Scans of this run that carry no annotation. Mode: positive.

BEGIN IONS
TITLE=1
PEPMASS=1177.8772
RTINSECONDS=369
339.2669 3
357.2772 88
358.2806 23
359.2845 3
375.2876 47
376.2910 12
393.2977 7
767.5789 11
768.5833 6
785.5896 100
786.5926 60
787.5959 16
788.5995 2
END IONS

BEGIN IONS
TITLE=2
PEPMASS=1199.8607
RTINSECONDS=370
357.2776 2
410.3250 3
411.3287 2
415.2796 100
416.2834 26
417.2868 4
433.2896 9
434.2933 2
785.5938 2
786.5955 3
807.5703 82
808.5737 43
809.5784 12
810.5824 2
END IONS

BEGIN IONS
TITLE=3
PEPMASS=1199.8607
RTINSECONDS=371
357.2781 2
410.3236 3
415.2798 100
416.2833 26
417.2859 4
433.2910 8
786.5939 2
807.5701 75
808.5732 40
809.5764 11
END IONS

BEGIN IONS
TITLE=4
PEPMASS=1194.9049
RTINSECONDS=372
357.2775 21
358.2777 5
375.2896 15
376.2916 4
410.3248 44
411.3261 12
415.2797 100
416.2842 8
433.2932 7
767.5741 2
785.5872 30
786.5922 16
787.5928 5
807.5718 60
808.5742 5
END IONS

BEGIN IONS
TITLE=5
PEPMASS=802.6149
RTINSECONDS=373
215.1801 3
339.2673 9
355.2598 4
357.2783 100
358.2804 27
359.2805 4
373.2719 4
375.2877 13
376.2936 2
407.2355 3
408.3109 5
410.3253 14
411.3276 4
413.2657 14
414.2698 3
415.2813 27
608.4136 2
END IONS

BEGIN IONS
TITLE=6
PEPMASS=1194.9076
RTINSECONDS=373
357.2759 23
358.2810 7
375.2898 14
376.2920 3
408.3086 8
410.3252 43
411.3289 11
413.2655 29
414.2708 7
415.2802 100
416.2858 6
433.2883 7
785.5906 29
786.5923 13
787.5966 4
805.5546 4
807.5703 62
808.5740 7
END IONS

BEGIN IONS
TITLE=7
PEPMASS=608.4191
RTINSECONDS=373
186.1606 4
195.1385 9
221.1701 4
229.1931 6
243.2121 7
278.2229 4
321.2527 7
339.2655 6
357.2765 100
358.2774 22
403.7735 6
411.7755 5
415.2572 4
431.2599 5
447.2422 5
449.2604 10
546.6852 4
608.4114 6
END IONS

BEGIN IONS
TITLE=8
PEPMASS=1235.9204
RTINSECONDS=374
357.2777 25
358.2761 6
375.2906 10
376.2942 5
397.3106 19
413.3041 9
415.3198 100
416.3187 19
417.3255 5
433.3300 13
785.5932 6
825.6240 6
826.6182 8
841.5081 12
842.5186 4
843.4965 7
843.6281 32
844.6321 15
END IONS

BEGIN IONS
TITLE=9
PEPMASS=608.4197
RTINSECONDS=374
95.0815 6
163.1480 9
181.1245 9
195.1374 8
202.1576 6
221.1501 8
235.1622 6
256.2230 7
293.2078 13
356.2870 6
357.2752 100
358.2831 29
359.2768 6
393.2131 6
431.2405 7
449.2596 9
467.2703 16
468.2728 10
END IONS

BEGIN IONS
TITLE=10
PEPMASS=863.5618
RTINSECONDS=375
155.0111 4
211.1465 3
247.0481 4
299.2568 100
300.2631 14
357.2757 11
397.3098 14
398.3122 5
415.3187 13
416.3141 6
435.2392 6
439.3341 3
453.2552 18
467.3592 3
468.3178 3
468.3675 7
471.3085 4
473.3179 20
END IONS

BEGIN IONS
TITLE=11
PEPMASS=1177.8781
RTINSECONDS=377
263.1296 3
339.2650 6
357.2766 100
358.2770 20
359.2862 4
373.2754 7
375.2878 51
376.2941 8
377.2956 3
393.2613 18
604.2511 3
767.5825 5
768.5848 3
783.5739 9
784.5769 9
785.5930 42
786.5902 28
788.4207 4
END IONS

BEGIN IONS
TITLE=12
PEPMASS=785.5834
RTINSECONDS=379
192.0621 3
195.1366 5
201.1665 3
215.1834 2
322.2598 2
337.2508 3
339.2719 7
355.2607 10
356.2711 2
357.2773 100
358.2803 25
359.2854 2
373.2781 6
375.2912 3
393.2601 67
394.2656 14
395.2631 2
416.3059 3
END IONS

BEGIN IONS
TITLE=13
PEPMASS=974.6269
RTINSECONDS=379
146.0577 4
174.0546 5
192.0648 100
193.0677 21
208.0597 2
355.2650 16
356.2617 4
373.2729 4
543.3561 2
565.3361 3
579.3866 2
582.3376 11
583.3355 5
604.3198 32
605.3202 7
606.3175 5
END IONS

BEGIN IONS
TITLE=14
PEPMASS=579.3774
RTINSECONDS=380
146.0599 100
147.0616 3
159.1171 4
161.1347 4
174.0546 50
188.0688 17
192.0639 70
199.1490 4
205.0953 11
213.1596 4
229.1568 3
245.1539 5
321.2559 6
337.2522 5
339.2669 8
355.2607 47
356.2685 5
543.3534 4
END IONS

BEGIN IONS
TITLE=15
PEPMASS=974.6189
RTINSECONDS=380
146.0594 5
174.0570 4
192.0656 100
193.0679 12
355.2595 17
356.2632 3
373.2633 2
543.3602 2
546.3248 2
561.3658 3
564.3356 6
579.3781 4
582.3432 9
583.3461 3
584.3539 2
604.3214 41
605.3242 13
606.3201 3
END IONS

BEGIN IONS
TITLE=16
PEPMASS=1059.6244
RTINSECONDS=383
192.0625 17
308.3035 4
309.1024 3
337.2691 23
338.2773 4
355.2630 6
460.2821 14
470.3602 6
478.2898 100
479.2953 23
480.2854 4
481.3021 6
482.3080 6
520.3411 8
542.3373 4
583.3420 4
604.3213 12
665.4620 4
END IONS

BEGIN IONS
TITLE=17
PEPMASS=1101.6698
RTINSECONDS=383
148.0081 4
184.0716 37
192.0650 13
325.1941 5
470.3696 4
478.3115 4
506.3772 5
519.3496 4
520.3374 100
521.2817 5
521.3447 28
522.3489 5
543.3210 4
582.3406 5
583.3481 8
604.3278 11
665.4660 4
764.3676 3
END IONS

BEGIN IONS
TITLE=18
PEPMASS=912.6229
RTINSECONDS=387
104.1077 14
105.1131 2
184.0725 12
483.2469 10
484.2492 3
502.3281 2
520.3381 100
521.3416 31
522.3414 6
542.3190 43
543.3235 14
END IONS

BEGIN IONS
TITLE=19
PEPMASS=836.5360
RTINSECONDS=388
104.1071 29
164.9943 3
195.0734 2
199.1412 2
355.2574 3
391.2415 4
416.2454 2
439.2698 2
440.2835 2
483.2467 38
484.2495 10
485.2544 2
502.3394 3
520.3472 4
542.3198 100
543.3232 25
544.3256 4
833.4906 3
END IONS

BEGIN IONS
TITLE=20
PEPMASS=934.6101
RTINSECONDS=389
104.1068 28
191.0717 4
192.0612 5
244.1301 8
277.2022 4
313.2264 7
363.2892 4
443.2758 4
483.2488 13
484.2485 5
520.3419 26
521.3463 11
522.3530 5
540.3682 7
542.2175 4
542.3206 100
543.3233 25
562.2589 4
END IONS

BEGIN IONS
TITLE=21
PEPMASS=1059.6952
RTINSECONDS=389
104.1088 7
184.0782 3
213.1164 3
215.1403 3
355.2479 3
363.2943 2
391.2374 5
502.3229 4
520.3344 100
521.3466 18
522.3397 4
542.3144 22
543.3248 5
591.3391 2
595.3630 2
659.3018 2
669.3342 2
1057.6559 2
END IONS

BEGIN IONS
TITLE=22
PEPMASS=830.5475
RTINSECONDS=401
104.1067 24
459.2468 26
460.2487 8
518.3217 100
519.3223 25
520.3258 4
END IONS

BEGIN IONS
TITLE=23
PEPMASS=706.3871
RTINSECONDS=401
86.0961 4
104.1079 3
125.0975 5
151.1535 6
177.1102 4
196.1068 3
197.1452 4
215.1368 3
241.1178 3
277.2122 3
295.2255 3
311.1993 4
335.2289 5
357.2831 5
393.2600 6
396.2197 3
703.4495 5
706.3865 100
END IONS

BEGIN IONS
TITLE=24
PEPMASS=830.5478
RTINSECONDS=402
104.1065 17
123.1180 3
147.1145 3
199.1777 3
217.1513 3
268.1381 3
277.2119 3
285.1572 3
293.2104 4
371.2097 3
459.2458 31
460.2430 11
496.3254 3
518.2707 9
518.3195 100
519.3292 21
712.4650 3
737.4730 3
END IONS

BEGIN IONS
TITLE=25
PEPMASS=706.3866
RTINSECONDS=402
106.0792 5
190.0473 6
211.1369 6
215.1351 4
229.1540 5
276.1756 4
277.2203 5
293.2012 5
306.2833 4
313.2914 5
349.2057 5
357.2756 8
396.1641 5
411.2620 5
496.3543 6
644.0004 5
703.3933 4
706.3828 100
END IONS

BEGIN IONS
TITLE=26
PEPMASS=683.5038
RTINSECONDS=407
106.0517 3
133.0939 3
134.1095 4
135.1225 4
187.1459 4
188.1229 3
196.1382 5
197.1251 4
215.1406 3
246.1043 4
279.2268 4
315.0908 4
383.2075 3
389.1902 4
390.7535 5
393.2593 12
681.4709 7
683.5042 100
END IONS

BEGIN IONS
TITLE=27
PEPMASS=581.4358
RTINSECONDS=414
120.0903 5
121.1098 5
147.1185 6
161.1315 7
168.1154 5
229.1871 5
267.1157 6
277.2048 7
289.1823 8
293.2125 11
311.2191 34
312.2158 5
313.2243 5
317.2044 14
356.2976 5
408.1935 5
479.3028 6
581.4370 100
END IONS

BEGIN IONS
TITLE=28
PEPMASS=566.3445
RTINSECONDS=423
123.0422 5
130.0910 5
137.0947 5
146.0599 100
147.0625 10
147.1193 9
165.0904 38
171.1142 5
174.0533 34
175.0548 5
188.0685 5
192.0662 36
193.0672 6
195.1360 6
215.1728 6
293.2084 11
339.2661 5
357.2835 10
END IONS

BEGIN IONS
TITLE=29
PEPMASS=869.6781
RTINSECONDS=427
95.0849 7
149.1311 7
189.1634 7
190.1703 6
223.1676 10
230.1207 8
243.2066 10
245.1131 5
306.2799 10
315.2266 5
339.2751 6
358.2805 10
398.3045 11
399.3246 100
400.3292 25
401.3256 8
421.2720 6
457.3305 6
END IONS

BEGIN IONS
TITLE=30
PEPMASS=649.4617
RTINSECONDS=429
121.1090 5
187.1457 4
209.1129 4
221.1514 7
235.2041 4
243.1737 4
257.0783 4
335.2230 13
336.2256 5
337.2306 9
347.2941 4
349.2411 6
350.2353 4
353.2283 10
363.2307 5
646.4376 8
647.4357 10
649.4660 100
END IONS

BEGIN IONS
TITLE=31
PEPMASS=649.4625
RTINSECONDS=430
108.8693 3
121.1053 4
145.0958 4
147.1051 3
176.1446 4
187.1044 5
203.1812 3
222.1378 3
244.1245 3
249.1020 4
255.2340 4
297.1801 4
335.2068 4
337.1956 4
337.2312 10
347.1919 3
647.4493 5
649.4631 100
END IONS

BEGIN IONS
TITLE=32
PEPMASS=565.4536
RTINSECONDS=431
135.1190 7
149.1310 13
151.1098 8
163.1491 14
191.1391 7
191.1783 8
195.1366 10
205.1636 9
223.1721 6
245.2238 9
249.1818 17
263.1947 8
323.2700 9
324.2829 6
341.2819 25
359.2509 6
359.2924 100
360.2939 25
END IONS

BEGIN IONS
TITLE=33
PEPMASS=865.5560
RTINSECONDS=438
136.0772 5
205.1224 5
244.1265 16
267.1313 4
282.1156 4
401.2117 5
409.2756 4
421.2488 7
422.2389 9
422.3300 4
441.1903 5
465.1718 5
466.3040 100
467.2315 5
467.3093 59
468.3131 16
555.3133 5
865.5474 21
END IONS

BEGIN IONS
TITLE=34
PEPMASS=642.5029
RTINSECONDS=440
97.1007 2
135.1185 3
167.0762 2
184.0678 2
221.1097 2
251.2383 2
259.1881 2
277.2099 2
278.2274 2
317.2054 3
319.2243 39
320.1830 2
320.2267 13
344.2584 3
346.2698 100
347.2732 19
385.2971 2
413.2497 3
END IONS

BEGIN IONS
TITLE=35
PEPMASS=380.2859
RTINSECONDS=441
100.0627 5
105.1126 4
112.0460 4
115.9604 4
123.0431 100
124.0485 11
135.1099 4
137.0581 14
157.1036 4
173.1293 4
182.0993 6
205.1236 5
243.0330 6
247.1686 4
250.1133 5
262.2558 4
305.2122 5
325.1638 4
END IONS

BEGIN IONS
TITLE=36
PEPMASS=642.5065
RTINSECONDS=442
317.2173 3
319.2202 18
320.2272 7
346.2721 100
347.2742 15
END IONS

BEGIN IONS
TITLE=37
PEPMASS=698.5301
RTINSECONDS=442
346.2698 100
347.2748 21
375.2481 22
376.2524 5
END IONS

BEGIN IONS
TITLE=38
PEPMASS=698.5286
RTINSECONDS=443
345.2348 2
346.2705 100
347.2211 3
347.2739 21
348.2776 3
375.2495 21
376.2510 4
END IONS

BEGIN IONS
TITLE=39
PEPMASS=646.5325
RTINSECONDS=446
135.0761 3
177.1663 3
186.1470 3
202.8951 3
208.0651 3
226.0141 4
245.2139 3
269.1691 3
277.2104 3
323.2564 3
337.2368 9
345.2379 8
346.2704 100
347.2276 7
347.2755 24
427.2755 4
607.4592 5
644.4311 3
END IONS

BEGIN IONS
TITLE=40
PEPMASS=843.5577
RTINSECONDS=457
86.0989 5
130.0571 4
145.1246 4
147.0765 4
147.1227 4
165.1284 4
244.1278 100
245.1334 15
283.1859 4
313.1101 4
375.2750 4
391.1944 4
406.2878 7
410.2728 4
423.3399 4
435.3606 12
436.3553 7
453.3661 8
END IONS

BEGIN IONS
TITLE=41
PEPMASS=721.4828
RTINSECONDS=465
171.0995 8
211.1689 6
228.1330 8
229.1541 11
286.2028 9
290.1281 7
324.2475 7
335.2213 6
337.2361 20
338.2457 9
339.2430 7
363.2522 16
407.2390 58
408.2477 11
425.1574 7
705.4486 11
719.4599 8
721.4839 100
END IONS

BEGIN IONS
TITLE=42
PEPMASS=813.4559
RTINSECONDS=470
104.1126 6
133.0854 7
337.2677 13
377.2652 100
378.2702 19
387.1501 11
401.1245 6
413.1742 18
414.1885 10
443.1757 11
457.1602 7
457.3285 15
459.3410 11
460.2612 6
461.2594 22
462.2757 11
463.3127 9
487.3213 7
END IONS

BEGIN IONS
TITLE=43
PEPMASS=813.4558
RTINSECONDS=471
263.2304 9
326.3072 11
328.3071 6
377.2655 100
378.2636 21
379.2723 8
413.1774 17
457.3195 9
458.2942 7
458.3277 9
459.2762 6
459.3342 11
461.2698 17
462.2655 7
463.2714 11
485.3542 6
486.3173 6
487.3279 7
END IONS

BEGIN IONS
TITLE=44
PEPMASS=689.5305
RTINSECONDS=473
124.0853 2
217.0814 2
225.0421 3
293.2189 2
331.2218 5
332.2208 9
333.2072 3
335.2533 18
336.2607 8
336.2869 8
363.1823 3
363.2557 7
377.1960 2
377.2643 100
378.2665 14
379.2677 7
687.4346 4
687.4926 4
END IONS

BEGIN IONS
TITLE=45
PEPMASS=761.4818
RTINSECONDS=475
86.0947 4
94.0635 3
123.0419 3
159.1155 3
184.0771 11
189.1569 3
253.1561 3
341.1370 3
425.2789 3
451.2747 3
471.3427 3
628.4109 3
646.3782 3
664.4246 5
717.4626 3
718.4661 3
758.4594 4
761.4842 100
END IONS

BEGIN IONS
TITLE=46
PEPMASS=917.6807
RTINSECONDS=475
271.2370 3
278.2157 3
301.0249 3
321.2714 3
431.3573 3
470.3365 100
471.3426 53
472.3463 15
510.2667 3
917.6838 6
END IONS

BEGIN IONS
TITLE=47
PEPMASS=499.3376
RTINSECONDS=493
86.0598 4
104.1079 4
116.0712 5
117.0706 5
120.0860 5
135.1234 7
136.0621 6
136.0870 5
139.0400 5
175.1464 4
181.0926 5
187.0717 5
229.9398 5
373.2223 4
458.3354 6
481.3337 9
497.3466 5
499.3369 100
END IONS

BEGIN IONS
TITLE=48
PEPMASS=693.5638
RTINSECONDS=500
337.2698 100
338.2731 21
339.2777 3
377.2641 3
379.2779 69
380.2874 11
381.2950 2
690.4288 3
691.4384 2
END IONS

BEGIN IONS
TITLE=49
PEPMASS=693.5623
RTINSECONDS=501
184.1685 2
335.1958 3
337.2731 100
338.2325 2
338.2743 22
339.2853 5
349.1937 2
377.2643 6
379.2824 53
380.2823 16
381.2953 3
690.4276 2
691.4230 2
691.5048 2
END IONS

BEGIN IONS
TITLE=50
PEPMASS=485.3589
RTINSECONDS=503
107.0880 6
162.0258 5
166.0988 5
175.1534 4
187.0329 10
192.0539 5
264.1683 5
321.2747 18
322.2842 5
360.0826 5
483.3727 6
485.3547 100
END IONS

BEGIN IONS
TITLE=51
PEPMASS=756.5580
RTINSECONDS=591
157.1167 6
175.1277 5
178.8969 7
184.0721 23
221.1560 6
233.1629 5
486.7869 6
676.5393 5
756.5599 100
END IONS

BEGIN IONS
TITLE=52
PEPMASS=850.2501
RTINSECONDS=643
223.0642 29
281.0502 15
285.0066 11
297.0836 10
298.0730 14
299.0631 21
300.0585 11
355.0717 100
356.0712 25
357.0677 17
359.0081 11
359.0364 10
360.0268 11
371.0968 47
372.1043 18
373.0770 16
429.0832 31
430.0787 10
END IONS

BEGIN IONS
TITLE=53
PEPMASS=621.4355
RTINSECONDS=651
176.1344 84
198.8638 100
226.9632 96
290.9501 90
293.9773 93
449.0973 87
END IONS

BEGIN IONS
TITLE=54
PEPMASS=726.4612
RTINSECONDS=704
248.8898 2
685.3290 3
685.4333 100
686.3100 2
686.4348 46
687.4465 11
688.4446 4
END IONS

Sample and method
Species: Mus musculus
Instrument: maXis
Preparation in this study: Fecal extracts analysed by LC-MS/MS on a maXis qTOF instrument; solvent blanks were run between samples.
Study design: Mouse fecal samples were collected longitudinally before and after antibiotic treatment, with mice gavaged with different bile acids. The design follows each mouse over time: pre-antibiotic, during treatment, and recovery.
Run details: time: before antibiotics; treatment: antibiotics (ampicillin, vancomycin, neomycin, metronidazole) and bile acid gavage; material: feces; method: maXis qTOF, LC-MS/MS
Title: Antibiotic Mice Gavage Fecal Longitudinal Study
